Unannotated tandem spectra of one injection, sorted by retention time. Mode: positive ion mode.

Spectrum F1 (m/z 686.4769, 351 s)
m/z|相対強度
675.5473|1000
684.3624|938
325.1745|704
684.4190|692
519.2962|679
431.0763|667
197.1306|642
443.0917|617
159.1014|605
597.2227|605
247.2071|593
510.3108|580
587.0677|580
614.6174|580

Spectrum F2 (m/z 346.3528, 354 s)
m/z|相対強度
328.3149|1000
329.3255|646
310.3104|546
289.1424|428
293.2224|398
292.0615|323
255.2378|317
94.0453|304
300.0292|298
328.2105|273
241.2486|261
123.1172|255
209.0464|255
242.1241|248

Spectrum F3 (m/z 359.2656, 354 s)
m/z|相対強度
357.1469|1000
357.3450|452
297.3007|426
263.1286|381
121.1182|323
304.3049|316
174.1039|310
189.1055|310
161.0654|303
217.1395|297
201.1578|290
339.0753|284
200.1373|245
296.2976|245

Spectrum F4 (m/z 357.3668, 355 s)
m/z|相対強度
296.2947|1000
297.2995|493
338.3446|427
199.1420|413
277.1066|400
266.2563|353
181.0008|340
250.2014|333
296.2319|327
341.2299|320
355.1509|320
201.1183|313
319.2023|300
270.2491|293

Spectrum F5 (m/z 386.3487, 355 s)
m/z|相対強度
269.2455|1000
255.2337|814
273.0305|598
331.2135|495
367.2879|485
246.0697|464
283.2725|464
231.1712|454
270.2566|433
343.1663|433
114.0942|412
123.1194|412
282.2790|402
327.2667|392

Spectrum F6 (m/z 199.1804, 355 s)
m/z|相対強度
181.1582|1000
97.0684|469
197.0804|461
159.9536|426
139.1476|417
163.1419|417
158.9610|383
182.1673|383
135.9441|365
191.0013|52

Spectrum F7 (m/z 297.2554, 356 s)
m/z|相対強度
295.2233|1000
255.2315|634
122.1102|555
257.1618|515
257.2581|465
257.1363|446
252.1316|436
254.0026|436
279.1772|416
133.1097|406
277.2138|406
206.1590|396
279.2275|386
251.2192|376

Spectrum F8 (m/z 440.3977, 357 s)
m/z|相対強度
292.1701|1000
407.2999|912
290.1971|868
235.1060|780
357.1427|780
168.0883|706
364.1250|662
294.0918|647
332.3188|632
399.2036|618
379.1361|603
414.2615|603
434.8071|588
337.1357|574

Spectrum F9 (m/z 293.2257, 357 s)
m/z|相対強度
160.1364|1000
291.1876|439
261.1308|395
140.1031|331
273.2123|331
161.1007|299
215.1469|287
182.0839|274
234.1488|268
164.1537|255
214.0740|236
227.8787|236
111.0809|229
183.0061|229

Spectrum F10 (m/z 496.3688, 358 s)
m/z|相対強度
184.0739|1000
125.0013|372
478.3224|282
236.1506|248
274.1690|248
494.3123|239
428.7365|235
104.1069|222
434.1681|222
251.1179|209
371.1611|201
237.1579|192
294.1463|188
460.4288|188

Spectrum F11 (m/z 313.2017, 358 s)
m/z|相対強度
298.3076|1000
255.2566|813
259.2048|747
106.0713|707
283.2889|693
91.0568|680
139.1155|667
113.1437|653
209.1152|640
185.0283|626
298.2013|613
135.0475|560
271.1721|520
136.9854|507

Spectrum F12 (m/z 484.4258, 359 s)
m/z|相対強度
348.1942|1000
402.1871|944
482.3027|926
443.1728|889
189.1245|870
383.2818|870
367.0586|852
405.1499|852
153.1315|815
222.9695|815
269.9904|815
123.0817|796
459.1638|796
330.7678|778

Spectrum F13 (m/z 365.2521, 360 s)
m/z|相対強度
325.1361|1000
303.0425|361
327.1954|344
363.1841|336
363.2547|336
306.1545|328
214.1004|303
325.1855|303
264.9654|286
326.2594|286
363.2106|286
345.2079|269
314.0464|261
300.6879|235

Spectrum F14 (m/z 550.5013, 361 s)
m/z|相対強度
312.3319|1000
389.7336|986
548.3686|942
186.9306|827
281.1361|797
485.2663|754
491.2732|754
294.2250|739
531.8654|739
176.1342|724
217.1189|710
296.3315|710
356.3484|710
468.5351|696

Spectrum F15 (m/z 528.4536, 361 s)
m/z|相対強度
188.1051|1000
163.1151|892
360.2166|831
209.1067|816
279.1542|816
453.3339|816
510.8864|816
227.1253|800
75.9721|723
341.2003|708
199.1503|692
283.1551|692
361.1880|692
470.1303|692

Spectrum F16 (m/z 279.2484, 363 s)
m/z|相対強度
261.2209|1000
175.1531|875
109.1181|844
149.1340|828
277.2173|797
209.1499|781
119.0855|750
169.1581|750
138.1362|734
144.0765|719
109.1013|703
115.0420|703
163.1557|703
243.8270|703

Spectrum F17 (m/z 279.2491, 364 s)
m/z|相対強度
93.0828|1000
124.0751|831
221.0719|729
236.0927|729
178.1684|712
223.1718|712
145.1079|695
93.0694|678
174.1327|678
209.1585|661
148.9980|644
178.1339|644
191.1085|644
198.9145|628

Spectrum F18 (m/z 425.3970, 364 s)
m/z|相対強度
322.3095|1000
135.1192|628
365.1410|511
266.9970|416
239.9181|409
223.9693|380
133.1004|365
323.3118|358
249.9431|343
241.1403|336
286.8372|336
423.2789|336
423.3649|336
345.2152|321

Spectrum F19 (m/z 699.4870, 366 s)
m/z|相対強度
696.4164|1000
697.4264|952
119.0855|651
133.0889|612
146.0924|582
193.1214|582
227.1103|582
287.0597|544
516.6647|524
559.3353|524
142.0603|515
125.0969|485
275.1289|466
354.3036|466

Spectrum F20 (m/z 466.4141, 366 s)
m/z|相対強度
321.2093|1000
452.3344|899
347.1850|848
191.1084|831
464.8550|831
221.1932|814
269.2389|797
383.1690|780
153.0946|746
362.4030|746
464.4197|746
401.1654|729
169.0469|712
243.0228|712

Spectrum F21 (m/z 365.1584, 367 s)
m/z|相対強度
270.1308|1000
265.0913|982
151.1529|926
363.2521|926
209.1064|852
238.2530|834
253.1939|834
363.2020|834
282.8300|815
207.1771|778
324.1880|760
251.1241|741
317.8130|741
243.9324|685

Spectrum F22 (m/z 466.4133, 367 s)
m/z|相対強度
463.4183|1000
464.2668|658
369.2539|547
260.1378|528
318.0756|426
414.2044|426
313.0275|398
425.4091|398
383.1607|389
408.2801|389
209.8207|380
452.2153|380
297.0715|370
363.3124|343

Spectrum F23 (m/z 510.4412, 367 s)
m/z|相対強度
337.1609|1000
389.3010|982
149.8322|947
175.1134|877
427.3610|824
508.4475|807
449.2705|789
251.1966|772
507.3037|772
508.8463|772
377.2161|754
507.3698|737
197.1164|719
287.1537|719

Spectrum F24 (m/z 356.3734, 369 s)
m/z|相対強度
318.9562|1000
225.0423|877
185.0309|861
310.2029|846
339.2908|846
215.9910|816
296.3088|754
136.0876|738
294.3019|738
328.1089|738
314.2115|723
223.0792|692
338.3479|677
219.9869|662

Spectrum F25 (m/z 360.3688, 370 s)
m/z|相対強度
358.3297|1000
358.7183|728
316.1796|642
287.2751|630
311.1010|630
168.9328|617
133.0383|519
342.3367|519
284.3011|481
151.1113|469
343.3352|469
344.3500|457
350.7610|457
96.0162|444

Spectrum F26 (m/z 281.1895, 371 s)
m/z|相対強度
263.2382|1000
172.1373|651
245.2305|651
165.1649|535
127.0745|512
235.2067|512
139.0757|500
246.2412|477
221.2228|465
207.1315|454
163.1506|442
165.0422|395
239.0434|395
241.0043|372

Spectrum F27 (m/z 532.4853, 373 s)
m/z|相対強度
530.3533|1000
338.3355|794
415.2873|578
211.0972|539
327.1659|539
415.2143|529
382.3798|520
445.5460|510
528.3604|500
133.0890|490
365.1513|490
523.8004|490
472.3337|471
101.0613|461

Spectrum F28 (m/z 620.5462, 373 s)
m/z|相対強度
338.3392|1000
365.1366|707
614.1343|594
617.5914|585
438.4877|547
323.2237|537
555.8723|537
564.2885|537
375.2250|528
321.2336|509
578.1529|500
145.1032|490
121.0612|481
176.1290|471

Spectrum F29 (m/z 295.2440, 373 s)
m/z|相対強度
160.1323|1000
161.1338|616
257.2469|527
248.2127|370
138.8553|349
281.0962|343
142.1185|336
278.2156|322
164.1105|315
135.0823|301
179.1478|294
239.2436|294
209.1183|274
223.1362|274

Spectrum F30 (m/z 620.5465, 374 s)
m/z|相対強度
199.1308|1000
190.1479|935
219.1146|903
235.1214|903
320.3290|903
365.3149|903
485.7226|839
531.4847|822
131.0809|806
220.1528|806
544.0603|806
344.1587|790
535.4009|790
253.1881|758

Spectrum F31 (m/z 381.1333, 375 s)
m/z|相対強度
333.0777|1000
135.0823|929
263.1609|786
226.1458|768
319.2023|750
379.1868|750
379.2509|750
207.1059|697
119.0899|679
174.1380|661
262.1809|607
277.1729|607
342.2158|589
376.1470|571

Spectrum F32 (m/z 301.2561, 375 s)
m/z|相対強度
240.0508|1000
232.1283|490
258.2480|452
129.0722|442
230.0259|433
191.1833|423
210.1954|423
167.0785|394
227.2184|394
178.9930|385
299.2955|356
110.1057|337
282.3254|308
283.2317|308

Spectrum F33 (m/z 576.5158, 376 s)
m/z|相対強度
365.1374|1000
338.3452|907
238.1275|884
382.3698|837
199.1139|709
574.3348|617
107.0884|605
478.6651|605
133.1096|593
493.8616|593
135.0476|581
127.1037|570
139.0382|570
280.1693|570

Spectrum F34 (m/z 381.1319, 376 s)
m/z|相対強度
379.1983|1000
358.2177|735
237.0171|706
227.0565|662
268.1625|662
319.2271|662
153.0184|647
221.1489|559
150.1005|500
288.2783|500
272.0710|485
310.1597|485
177.0573|471
379.2490|441

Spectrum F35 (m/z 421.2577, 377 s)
m/z|相対強度
419.2823|1000
170.1407|894
146.0228|864
296.1159|818
397.1985|788
193.0752|757
301.1779|742
285.1849|697
366.2246|667
355.0797|651
403.3099|651
255.1361|621
297.2471|576
365.8515|576

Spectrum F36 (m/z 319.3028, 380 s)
m/z|相対強度
317.2077|1000
291.1129|455
151.0942|428
299.6876|428
292.1767|411
301.2122|393
228.7445|330
312.2358|277
211.2096|241
271.0442|125
317.3237|98

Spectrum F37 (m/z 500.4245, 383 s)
m/z|相対強度
347.1553|1000
498.3558|947
144.1099|930
194.1300|930
303.1393|912
283.2823|895
131.0011|860
133.0889|860
221.1517|860
343.2562|842
493.9453|842
162.1126|825
283.2571|825
476.7205|825

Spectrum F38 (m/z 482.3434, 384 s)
m/z|相対強度
283.2635|1000
402.3555|425
257.1487|231
188.1023|227
196.0869|223
223.1479|211
375.1899|194
125.0968|178
273.1715|178
396.1001|174
403.3574|174
287.1674|170
341.2663|170
369.1777|170

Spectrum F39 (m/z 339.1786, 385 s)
m/z|相対強度
301.1404|1000
337.1320|344
324.3221|315
252.0396|235
123.1237|207
201.1886|207
245.0715|170
184.0224|167
175.1451|163
296.1703|149
281.0825|145
275.2971|141
323.1214|141
149.0270|138

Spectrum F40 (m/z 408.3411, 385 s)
m/z|相対強度
329.2675|1000
340.1480|914
370.7203|811
402.2271|811
329.1404|759
332.1953|724
375.2401|724
389.6744|707
291.2014|655
307.2277|655
318.1752|655
322.3134|638
233.0659|621
366.1784|604

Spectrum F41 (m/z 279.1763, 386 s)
m/z|相対強度
149.0242|1000
150.0275|139
121.0293|138
151.0243|70
277.1229|68
167.0366|52
137.0833|40
149.1048|35
225.1800|35
79.0784|34
137.9117|32
275.1526|32
263.2350|32
233.2118|30

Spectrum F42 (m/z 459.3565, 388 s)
m/z|相対強度
301.1367|1000
100.1252|937
161.0957|875
167.1145|844
154.9395|813
294.0714|813
457.2924|813
191.1057|797
392.1693|797
440.1393|781
389.7219|765
457.8237|719
443.3139|703
297.2092|687

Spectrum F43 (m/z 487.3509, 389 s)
m/z|相対強度
485.2889|1000
407.3318|839
383.1572|359
323.1465|263
485.3513|263
485.6827|263
239.1475|235
213.2275|230
437.7666|230
365.1320|226
485.7944|212
260.1508|203
364.1212|203
480.7961|203

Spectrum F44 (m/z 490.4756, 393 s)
m/z|相対強度
424.1771|1000
401.1664|882
365.1388|828
428.4111|742
340.3450|656
109.1014|623
122.0485|613
322.3456|602
449.2413|559
125.0968|537
333.3462|537
387.3954|537
240.9826|527
402.1592|527

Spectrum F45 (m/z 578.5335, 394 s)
m/z|相対強度
495.3850|1000
384.3856|941
575.4283|906
233.1572|753
133.0361|706
428.4026|706
221.1370|694
258.2478|671
316.7252|635
469.2850|623
271.1723|612
190.1468|588
243.1284|588
324.3964|565

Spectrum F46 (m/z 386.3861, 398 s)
m/z|相対強度
297.2799|1000
298.2883|425
368.1978|367
244.8037|340
172.2209|282
129.1083|276
339.3390|266
376.7683|266
312.0568|255
262.1899|250
352.9189|245
361.1387|245
300.0428|239
282.2683|234

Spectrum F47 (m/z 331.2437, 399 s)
m/z|相対強度
310.1822|1000
289.1530|691
269.8073|514
311.0836|504
283.0276|477
277.7626|458
305.9384|449
258.1070|439
324.2062|439
169.0028|430
229.1089|383
242.2818|374
271.0410|364
249.2230|355

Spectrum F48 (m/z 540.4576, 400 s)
m/z|相対強度
537.2618|1000
447.2228|822
302.1420|809
107.0885|795
149.0877|781
155.0979|753
123.1148|713
283.2564|713
498.3865|713
136.1249|672
223.1329|672
187.0202|658
255.2405|658
371.2413|658

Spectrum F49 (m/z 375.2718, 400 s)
m/z|相対強度
373.3445|1000
249.1726|864
325.6768|864
229.0456|830
182.8875|780
252.1532|763
265.1399|763
341.2881|695
246.7971|678
365.1431|678
373.3802|661
373.1149|644
275.2574|627
282.9940|610

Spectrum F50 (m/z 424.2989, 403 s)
m/z|相対強度
421.3555|1000
215.0884|952
361.6909|887
155.0930|838
399.0642|807
310.1191|790
87.9355|774
367.2301|774
155.0732|726
207.0913|726
298.2115|726
324.3459|709
181.0085|677
285.1677|677

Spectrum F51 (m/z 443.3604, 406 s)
m/z|相対強度
309.2751|1000
441.3223|573
348.2390|443
107.0842|428
436.7975|412
403.2697|405
239.7979|397
159.0939|382
431.7542|366
441.7941|351
158.0189|336
240.2357|313
253.2069|305
441.8401|305

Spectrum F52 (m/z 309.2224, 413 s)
m/z|相対強度
213.0881|1000
274.8846|911
269.1899|875
146.1092|857
268.1656|857
258.0271|840
248.1091|715
307.2173|607
266.2950|571
291.1946|571
137.0717|536
103.0576|518
307.1894|393
120.8729|286

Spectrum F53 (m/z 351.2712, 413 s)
m/z|相対強度
321.2366|1000
349.1853|986
309.2192|824
91.0568|795
166.0792|750
313.2827|676
311.2487|647
206.0474|618
199.0295|574
349.2701|574
129.9894|544
141.0777|544
334.3025|530
233.1510|500

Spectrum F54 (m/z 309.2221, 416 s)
m/z|相対強度
277.9156|1000
302.8591|961
203.8880|902
129.0542|863
307.2246|843
246.8852|804
215.0537|706
197.8663|666
223.1142|666
263.2320|666
134.1195|314
146.1767|196

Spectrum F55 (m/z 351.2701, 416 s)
m/z|相対強度
313.2923|1000
349.2612|780
155.1329|769
151.1092|648
155.1081|626
331.2823|615
348.8448|593
112.9683|571
212.9373|571
214.8378|538
91.0550|527
165.0935|527
308.2894|506
151.1263|494

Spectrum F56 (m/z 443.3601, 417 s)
m/z|相対強度
240.0692|1000
212.1481|845
327.2091|828
427.3453|810
311.2771|793
91.0588|776
441.2603|776
149.1317|759
296.1912|759
227.1464|741
121.1050|724
325.3506|724
381.2084|724
411.7382|724

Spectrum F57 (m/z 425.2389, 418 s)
m/z|相対強度
385.1755|1000
423.2756|661
387.1881|612
365.1916|376
84.0713|352
309.7061|339
409.3419|334
147.0779|297
251.1308|297
374.3196|291
139.0054|273
297.2058|273
377.2206|273
423.2289|273

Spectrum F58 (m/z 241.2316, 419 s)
m/z|相対強度
223.2033|1000
205.2017|645
139.1133|551
126.1207|486
224.2136|467
123.1183|448
184.0037|430
223.0500|430
163.1482|421
163.0745|411
158.9659|393
139.1485|383
199.1644|383
206.1961|383

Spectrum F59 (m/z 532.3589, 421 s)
m/z|相対強度
311.2948|1000
530.3550|952
529.3558|922
525.5093|767
166.0916|612
133.1072|582
461.4158|534
254.7355|495
399.7842|495
447.3158|495
497.3567|495
316.0207|476
327.1368|476
102.0057|466

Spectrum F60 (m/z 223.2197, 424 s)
m/z|相対強度
221.1518|1000
163.1481|917
206.1941|800
169.9408|733
136.1181|717
149.1340|684
157.9639|684
122.0903|633
124.0884|617
135.1123|600
199.1250|600
159.7975|583
205.1968|583
111.1187|517

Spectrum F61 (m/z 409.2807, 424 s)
m/z|相対強度
389.2113|1000
149.9371|970
135.1216|894
311.2925|803
119.0464|773
406.2485|743
113.9666|712
325.1761|712
367.6844|682
236.0499|667
310.2385|667
235.1332|636
327.2737|636
330.1638|636

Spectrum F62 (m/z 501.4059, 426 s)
m/z|相対強度
421.1850|1000
499.3804|892
151.1138|500
244.0350|500
488.0974|492
420.1878|484
280.7321|475
454.3126|475
448.1534|467
354.2058|442
453.2869|434
283.1012|417
140.0678|400
485.3622|400

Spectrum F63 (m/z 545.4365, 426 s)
m/z|相対強度
329.2064|1000
303.2049|913
407.2152|898
239.1693|884
151.1138|797
458.2191|797
257.0751|768
155.9516|725
271.2408|695
369.7551|695
427.2047|695
129.1579|681
488.2953|681
259.1598|666

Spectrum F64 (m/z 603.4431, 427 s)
m/z|相対強度
237.8753|1000
573.2382|955
205.1824|836
267.1657|717
586.9656|717
256.2367|701
405.2095|701
454.2997|672
212.9774|657
323.8691|657
449.1016|657
257.2346|642
307.1506|642
487.0250|642

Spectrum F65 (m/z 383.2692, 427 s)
m/z|相対強度
107.0710|1000
381.3083|837
215.0502|728
131.0510|652
339.1186|587
266.1907|576
343.2024|565
221.1425|554
303.2881|533
135.0011|489
289.2685|489
304.1758|489
343.1581|478
364.3257|478

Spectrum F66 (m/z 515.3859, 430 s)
m/z|相対強度
513.3571|1000
397.2774|642
268.9744|515
235.7930|440
272.1562|433
512.3289|433
267.1660|381
512.8178|381
111.9551|366
339.3353|358
457.3364|358
155.1005|351
476.9464|351
145.8447|343

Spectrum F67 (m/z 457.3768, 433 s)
m/z|相対強度
428.5100|1000
122.0991|918
454.5209|902
419.6580|886
454.3936|869
455.4717|820
207.0799|787
123.0354|754
135.1145|738
241.1711|738
324.3245|738
441.8734|721
171.0294|705
454.2833|705

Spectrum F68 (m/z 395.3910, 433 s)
m/z|相対強度
393.2889|1000
109.1077|892
112.0773|877
354.1612|846
165.0933|831
175.1109|784
367.2608|769
297.2639|754
199.1474|723
326.2915|723
296.1841|692
322.9247|692
393.7155|676
107.0533|661

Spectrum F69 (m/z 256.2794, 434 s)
m/z|相対強度
168.0726|1000
219.1996|889
213.0763|833
253.8752|648
213.1402|574
211.1320|556
199.9935|426

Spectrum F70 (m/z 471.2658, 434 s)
m/z|相対強度
468.4010|1000
469.3490|756
468.4785|666
469.3859|633
215.0445|611
142.0815|589
468.8016|578
222.9724|567
469.2757|567
443.2546|555
183.9359|544
332.2096|544
231.1345|533
165.1648|522

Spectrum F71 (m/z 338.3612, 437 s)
m/z|相対強度
321.3185|1000
303.3003|483
237.2253|424
268.2731|404
241.1062|324
125.1035|318
191.1827|311
121.0984|305
119.1202|298
237.2652|298
166.8186|292
199.2092|292
227.2302|271
322.3260|271

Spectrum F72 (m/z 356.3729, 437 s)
m/z|相対強度
338.3420|1000
339.3458|195
321.3182|138
313.2884|109
322.3163|105
303.3064|101
340.3468|99
153.1733|75
331.1950|73
151.0747|68
209.7661|63
303.8292|63
97.0977|61
221.2287|61

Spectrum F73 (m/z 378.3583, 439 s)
m/z|相対強度
319.2194|1000
165.0931|953
244.9155|921
376.0999|857
113.0992|825
123.0949|777
222.1618|762
133.1002|714
361.3283|714
312.7318|682
196.1257|667
209.1215|651
328.1018|635
376.3238|635

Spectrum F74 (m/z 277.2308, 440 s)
m/z|相対強度
199.9598|1000
193.1053|846
219.1379|827
275.0760|808
99.9897|731
275.1557|731
275.1024|577

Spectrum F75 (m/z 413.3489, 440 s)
m/z|相対強度
411.2991|1000
411.3401|743
249.2010|486
306.7988|477
187.1510|459
295.1916|450
405.8592|450
331.7820|431
178.9715|413
220.9801|413
280.0958|413
312.1797|403
133.0865|394
149.0951|385

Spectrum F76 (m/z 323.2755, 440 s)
m/z|相対強度
321.2411|1000
133.1003|341
181.1612|277
98.9834|255
123.0420|220
216.1785|213
320.3158|206
233.2118|192
275.1981|192
136.8457|106
160.8759|43

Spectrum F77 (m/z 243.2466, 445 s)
m/z|相対強度
241.1801|1000
110.1055|871
164.0948|758
118.1598|709
137.0132|693
189.0997|677
209.1553|645
205.1939|629
203.0472|613
101.0631|580
173.1569|452
209.0805|355
214.0126|355
226.1273|274

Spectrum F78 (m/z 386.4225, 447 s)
m/z|相対強度
368.3881|1000
338.3820|527
369.4046|354
92.0700|274
130.0871|241
324.3607|241
209.8961|224
175.8598|215
285.3059|203
321.2393|190
125.0636|186
346.2589|186
339.3430|177
338.3423|173

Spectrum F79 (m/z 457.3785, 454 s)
m/z|相対強度
455.3357|1000
366.1367|473
227.1883|466
447.3202|435
369.2506|374
428.0284|374
455.8779|374
323.3220|366
274.1659|359
443.7288|359
201.0166|344
285.8236|344
377.3520|344
382.2736|344

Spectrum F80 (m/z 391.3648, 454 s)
m/z|相対強度
195.1242|1000
133.0890|772
113.1311|500
132.9053|482
244.2592|482
93.8833|465
285.2817|456
135.8907|412
259.2049|403
332.1956|403
151.1006|377
241.2547|360
373.2307|360
177.1148|351

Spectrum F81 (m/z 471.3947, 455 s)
m/z|相対強度
451.6829|1000
109.1036|806
403.2177|776
437.3131|686
162.9728|672
232.9172|657
144.9881|642
394.8656|642
300.2083|627
325.2751|597
349.2610|597
382.8847|597
405.0981|597
469.2548|597

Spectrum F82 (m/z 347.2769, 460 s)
m/z|相対強度
147.0511|1000
222.1262|966
307.1926|882
345.2359|712
303.2188|695
304.2419|678
306.2724|678
280.0822|661
296.7355|576
321.0889|559
342.8118|559
345.1149|559
345.2924|559
320.1980|526

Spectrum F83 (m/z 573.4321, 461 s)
m/z|相対強度
573.4282|1000
354.2357|210
225.1529|200
529.6685|197
570.8728|174
458.8455|164
437.8287|154
422.2790|151
514.6531|144
217.1010|141
338.2837|138
415.2987|125
395.1933|121
463.4781|121

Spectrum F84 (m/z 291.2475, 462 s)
m/z|相対強度
140.1124|1000
249.1128|657
251.1334|657
161.0626|627
121.0128|612
233.0900|492
160.1336|478
289.1234|463

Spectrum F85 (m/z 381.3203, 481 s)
m/z|相対強度
93.0675|1000
173.7912|1000
184.0225|961
325.2822|961
239.2373|942
289.2622|883
337.0005|824
378.7836|824
165.0115|765
173.2147|745
340.8364|745
357.1951|745
209.1527|667
295.1883|667

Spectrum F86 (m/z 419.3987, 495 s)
m/z|相対強度
227.2374|1000
285.2812|989
117.0917|839
133.0500|591
286.2815|570
195.1212|549
196.1317|527
283.1586|495
135.0985|484
341.2961|473
81.9643|451
371.2535|451
189.0399|441
169.2022|430

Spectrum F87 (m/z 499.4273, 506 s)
m/z|相対強度
419.3750|1000
497.3682|924
429.2847|886
123.0906|836
496.8552|772
233.1844|734
455.2847|734
479.2917|734
117.0937|671
191.1221|658
226.9632|646
496.3470|620
215.1234|608
259.9326|595

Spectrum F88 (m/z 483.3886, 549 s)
m/z|相対強度
271.3040|1000
481.4331|751
242.2722|715
300.3361|579
329.3566|529
441.4522|466
243.2727|453
271.8069|416
481.5602|398
403.4883|326
431.4187|317
272.3040|290
390.4019|281
289.3542|272

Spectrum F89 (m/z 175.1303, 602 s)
m/z|相対強度
173.0790|1000
130.1007|383
130.8622|149

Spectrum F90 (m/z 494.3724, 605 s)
m/z|相対強度
492.6763|1000
226.9512|717
362.9381|717
158.9657|683
220.9326|683
329.3142|667
478.8428|667
424.9004|633
455.3100|633
330.9558|616
134.9988|600
463.2854|600
165.9868|567
359.9217|533

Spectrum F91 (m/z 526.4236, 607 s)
m/z|相対強度
391.9640|1000
314.7376|829
343.2672|694
158.9683|648
431.3698|648
314.2365|504
255.9820|469
285.2178|459
324.9483|459
431.2620|459
489.4395|414
315.2872|406
494.7547|406
256.2017|396

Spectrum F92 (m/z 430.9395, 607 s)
m/z|相対強度
226.9544|1000
366.0755|194
294.9305|190
252.8775|181
429.2104|181
158.9614|177
429.3189|177
384.1744|169
429.2933|165
150.0223|156
217.8083|143
303.7424|143
429.3098|122
397.7454|118

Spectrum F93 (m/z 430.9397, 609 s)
m/z|相対強度
226.9588|1000
158.9708|436
429.3369|282
294.9957|272
287.0685|233
428.7499|198
362.9448|188
227.9686|173
297.0021|173
345.1666|173
226.7665|168
294.9445|158
415.2673|134
252.8855|129

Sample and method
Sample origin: Homo sapiens
Acquired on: maXis
Sample: extract: ethanol-water (1:1); material: skin swab; method: electrospray ionization (positive), C18 reverse phase, maXis Impact; clinical group: healthy
Study: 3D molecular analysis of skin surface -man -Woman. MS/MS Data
